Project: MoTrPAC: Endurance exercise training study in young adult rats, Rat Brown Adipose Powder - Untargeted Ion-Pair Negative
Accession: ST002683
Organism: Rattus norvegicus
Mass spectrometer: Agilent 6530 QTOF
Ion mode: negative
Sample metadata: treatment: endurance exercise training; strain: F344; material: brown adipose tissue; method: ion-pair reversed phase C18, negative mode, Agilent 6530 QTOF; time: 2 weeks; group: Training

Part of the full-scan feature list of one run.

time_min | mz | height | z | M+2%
2.39 | 130.944 | 1.4e4 | - | -
2.39 | 589.320 | 1.4e4 | 1 | -
2.41 | 374.157 | 4.6e4 | 1 | 5
2.41 | 430.224 | 2.1e4 | 1 | -
2.41 | 359.150 | 2.1e4 | 1 | -
2.41 | 365.169 | 2.1e4 | 1 | -
2.41 | 289.185 | 2.1e4 | - | -
2.41 | 212.091 | 1.7e4 | - | -
2.41 | 512.227 | 1.6e4 | 1 | -
2.41 | 442.262 | 1.2e4 | 1 | -
2.43 | 243.062 | 5.6e4 | 1 | -
2.43 | 441.153 | 1.6e4 | - | -
2.43 | 447.173 | 1.2e4 | - | -
2.43 | 380.177 | 1.2e4 | 1 | -
2.44 | 116.929 | 1.1e5 | - | -
2.44 | 288.077 | 1.8e4 | - | -
2.46 | 370.080 | 1.6e4 | 1 | -
2.57 | 217.003 | 2.7e4 | 1 | -
2.59 | 141.017 | 1.2e4 | - | -
2.61 | 299.006 | 1.3e4 | 1 | -
2.62 | 381.009 | 1.1e4 | - | -
3.19 | 216.854 | 1.1e4 | - | -
3.39 | 980.017 | 3.1e5 | 1 | 5
3.39 | 1037.932 | 1.1e5 | 1 | 10
3.39 | 1051.947 | 2.0e4 | 1 | -
3.66 | 267.074 | 2.3e4 | 1 | -
3.72 | 146.046 | 4.5e4 | 1 | -
3.74 | 315.081 | 3.2e4 | 1 | -
3.77 | 245.971 | 1.9e4 | 1 | -
3.77 | 183.971 | 1.7e4 | 1 | -
3.77 | 331.047 | 1.6e4 | 1 | -
3.87 | 116.929 | 3.6e4 | - | -
3.89 | 267.074 | 2.4e4 | 1 | -
4.17 | 217.003 | 1.6e4 | - | -
4.24 | 158.939 | 1.2e4 | - | -
4.42 | 167.021 | 2.1e4 | - | -
4.45 | 183.016 | 1.3e4 | 1 | -
4.64 | 217.003 | 1.3e4 | - | -
4.72 | 164.072 | 1.2e4 | - | -
4.74 | 116.929 | 1.9e4 | - | -
4.99 | 487.100 | 4.2e4 | 1 | 5
5.00 | 547.121 | 5.0e4 | 1 | 5
5.00 | 605.036 | 1.5e4 | 1 | 13
5.00 | 428.027 | 1.4e4 | 1 | -
5.20 | 425.081 | 2.4e4 | 1 | 14
5.32 | 445.053 | 6.7e4 | 1 | -
5.40 | 333.060 | 3.6e4 | 1 | -
5.55 | 291.989 | 1.3e4 | - | -
5.59 | 273.038 | 6.7e4 | 1 | 3
5.59 | 547.084 | 2.7e4 | 1 | -
5.59 | 372.964 | 1.8e4 | - | -
5.62 | 158.939 | 1.7e4 | - | -
5.68 | 435.959 | 3.4e4 | 1 | -
5.68 | 347.026 | 2.5e4 | 1 | -
5.68 | 417.948 | 1.3e4 | 1 | -
5.68 | 449.974 | 1.2e4 | - | -
5.70 | 173.009 | 8.2e4 | 1 | -
5.70 | 142.999 | 3.7e4 | - | -
5.70 | 129.020 | 1.7e4 | - | -
5.70 | 112.988 | 1.3e4 | - | -
5.70 | 99.009 | 1.1e4 | - | -
5.72 | 440.106 | 8.0e4 | 1 | 4
5.72 | 134.047 | 7.2e4 | 1 | -
5.72 | 326.111 | 4.8e4 | 1 | -
5.72 | 511.028 | 2.8e4 | 1 | 8
5.72 | 266.090 | 2.7e4 | 1 | -
5.72 | 493.017 | 1.4e4 | 1 | -
5.73 | 586.098 | 1.2e4 | 1 | -
5.75 | 439.044 | 2.0e4 | 1 | -
5.87 | 310.203 | 2.0e4 | 1 | -
5.87 | 59.015 | 1.8e4 | - | -
5.93 | 245.045 | 7.8e4 | 1 | -
5.93 | 147.031 | 1.3e4 | - | -
5.93 | 209.031 | 1.2e4 | 1 | -
5.93 | 465.970 | 1.1e4 | - | -
5.95 | 980.016 | 1.5e5 | 1 | 5
5.95 | 1037.931 | 7.1e4 | 1 | 11
5.95 | 1051.946 | 6.9e4 | 1 | 9
5.95 | 1017.972 | 4.6e4 | 1 | 4
5.95 | 639.766 | 3.4e4 | - | -
5.95 | 541.790 | 2.6e4 | - | -
5.95 | 191.021 | 2.5e4 | 1 | -
5.95 | 298.025 | 2.3e4 | - | -
5.95 | 982.992 | 1.8e4 | - | -
5.95 | 1112.021 | 1.5e4 | - | -
5.95 | 443.813 | 1.4e4 | - | -
5.95 | 582.069 | 1.3e4 | - | -
5.95 | 888.630 | 1.1e4 | - | -
5.97 | 194.948 | 9.7e4 | - | -
5.97 | 96.971 | 8.6e4 | - | -
5.97 | 176.937 | 4.8e4 | - | -
5.97 | 292.924 | 4.3e4 | - | -
5.97 | 78.961 | 2.9e4 | - | -
5.97 | 390.901 | 2.1e4 | - | -
5.97 | 488.878 | 1.2e4 | - | -
5.98 | 412.883 | 2.0e4 | - | -
5.98 | 624.802 | 1.6e4 | - | -
6.00 | 314.906 | 2.6e4 | - | -
6.00 | 526.825 | 1.7e4 | - | -
6.02 | 744.760 | 1.4e4 | - | -
6.02 | 532.841 | 1.4e4 | - | -
6.02 | 630.819 | 1.3e4 | - | -
6.03 | 955.972 | 2.9e4 | 1 | 36
6.05 | 134.895 | 1.7e5 | - | -
6.05 | 136.892 | 5.3e4 | - | -
6.05 | 135.895 | 2.1e4 | - | -
6.25 | 639.011 | 1.1e4 | 1 | -
6.28 | 519.052 | 1.2e5 | 1 | 5
6.28 | 259.023 | 5.7e4 | 1 | -
6.28 | 801.064 | 2.1e4 | 1 | 8
6.28 | 541.034 | 1.8e4 | 1 | 5
6.40 | 1010.027 | 1.3e4 | 1 | 7
6.43 | 307.035 | 1.5e4 | 1 | -
6.45 | 89.025 | 1.6e4 | 1 | -
6.45 | 201.038 | 1.5e4 | 1 | -
6.45 | 371.036 | 1.4e4 | 1 | -
6.57 | 217.003 | 1.8e4 | 1 | -
6.58 | 289.034 | 1.9e4 | 1 | -
6.60 | 519.053 | 1.9e4 | 1 | -
6.60 | 525.074 | 1.3e4 | 1 | 13
6.62 | 265.043 | 1.7e4 | - | -
6.63 | 96.970 | 1.8e4 | - | -
6.63 | 485.093 | 1.1e4 | 1 | 28
6.65 | 203.083 | 4.3e4 | 1 | 27
6.65 | 116.929 | 2.2e4 | - | -
6.65 | 285.086 | 1.3e4 | 1 | 33
6.65 | 249.055 | 1.2e4 | - | -
6.67 | 130.945 | 1.1e4 | 1 | 19
6.72 | 350.979 | 1.4e4 | - | -
6.72 | 253.010 | 1.2e4 | 1 | -
6.73 | 431.037 | 5.1e4 | 1 | 4
6.73 | 462.977 | 2.0e4 | - | -
6.73 | 625.033 | 1.7e4 | 1 | -
6.73 | 386.985 | 1.2e4 | 1 | -
6.75 | 731.012 | 2.7e4 | 1 | 8
6.75 | 558.999 | 1.9e4 | - | -
6.75 | 552.983 | 1.8e4 | - | -
6.75 | 440.990 | 1.7e4 | 1 | -
6.75 | 797.046 | 1.4e4 | 1 | -
6.75 | 398.940 | 1.2e4 | - | -
6.77 | 343.021 | 1.1e6 | 1 | 3
6.77 | 171.007 | 5.0e5 | 1 | 1
6.77 | 537.017 | 1.5e5 | 1 | 4
6.77 | 365.003 | 9.8e4 | 1 | 3
6.77 | 709.030 | 8.5e4 | 1 | 5
6.77 | 78.960 | 6.2e4 | - | -
6.77 | 903.026 | 4.4e4 | 1 | 9
6.77 | 515.034 | 4.3e4 | - | -
6.77 | 1091.004 | 2.3e4 | 1 | 15
6.77 | 897.009 | 2.1e4 | 1 | 12
6.77 | 472.063 | 2.1e4 | 1 | 7
6.77 | 1097.020 | 1.7e4 | 1 | 14
6.77 | 270.932 | 1.6e4 | 1 | -
6.77 | 724.996 | 1.5e4 | 1 | -
6.77 | 1069.022 | 1.4e4 | 1 | 11
6.77 | 300.048 | 1.3e4 | - | -
6.77 | 918.992 | 1.2e4 | 1 | 12
6.77 | 634.992 | 1.2e4 | - | -
6.77 | 1075.038 | 1.2e4 | 1 | 14
6.77 | 570.954 | 1.1e4 | 1 | 44
6.82 | 485.015 | 1.4e4 | - | -
6.82 | 330.974 | 1.4e4 | - | -
6.82 | 491.032 | 1.1e4 | - | -
6.83 | 297.036 | 4.7e4 | 1 | -
6.83 | 103.040 | 1.8e4 | - | -
6.83 | 417.049 | 1.3e4 | - | -
6.87 | 454.015 | 1.1e4 | - | -
6.88 | 80.905 | 3.2e4 | - | -
6.88 | 808.030 | 1.9e4 | 1 | -
6.88 | 672.982 | 1.6e4 | - | -
6.90 | 306.028 | 1.6e6 | 1 | 5
6.90 | 635.041 | 3.4e5 | 1 | 14
6.90 | 613.063 | 3.1e5 | 1 | 14
6.90 | 272.046 | 4.6e4 | 1 | -
6.90 | 607.036 | 4.0e4 | 1 | 11
6.90 | 385.942 | 3.5e4 | 1 | 91
6.90 | 958.037 | 2.9e4 | 1 | 27
6.90 | 78.907 | 2.4e4 | - | -
6.90 | 733.002 | 1.6e4 | 1 | 22
6.90 | 1037.031 | 1.4e4 | 1 | 29
6.92 | 651.005 | 4.3e4 | 1 | -
6.92 | 964.053 | 4.1e4 | 1 | 22
6.92 | 980.016 | 2.3e4 | 1 | 26
6.92 | 668.974 | 1.7e4 | 1 | 58
6.92 | 409.996 | 1.3e4 | - | -
7.07 | 299.006 | 1.5e4 | - | -
7.07 | 234.976 | 1.3e4 | 1 | -
7.10 | 141.017 | 1.4e4 | - | -
7.12 | 217.003 | 3.0e4 | - | -
7.12 | 116.929 | 1.8e4 | - | -
7.12 | 146.967 | 1.6e4 | - | -
7.12 | 381.010 | 1.3e4 | 1 | -
7.12 | 423.000 | 1.2e4 | 1 | -
7.13 | 130.945 | 1.4e4 | - | -
7.18 | 762.029 | 2.2e4 | - | -
7.18 | 834.115 | 2.1e4 | 1 | -
7.18 | 761.080 | 2.1e4 | - | -
7.18 | 612.070 | 1.3e4 | - | -
7.20 | 662.604 | 6.4e4 | - | -
7.20 | 932.634 | 2.1e4 | 2 | -
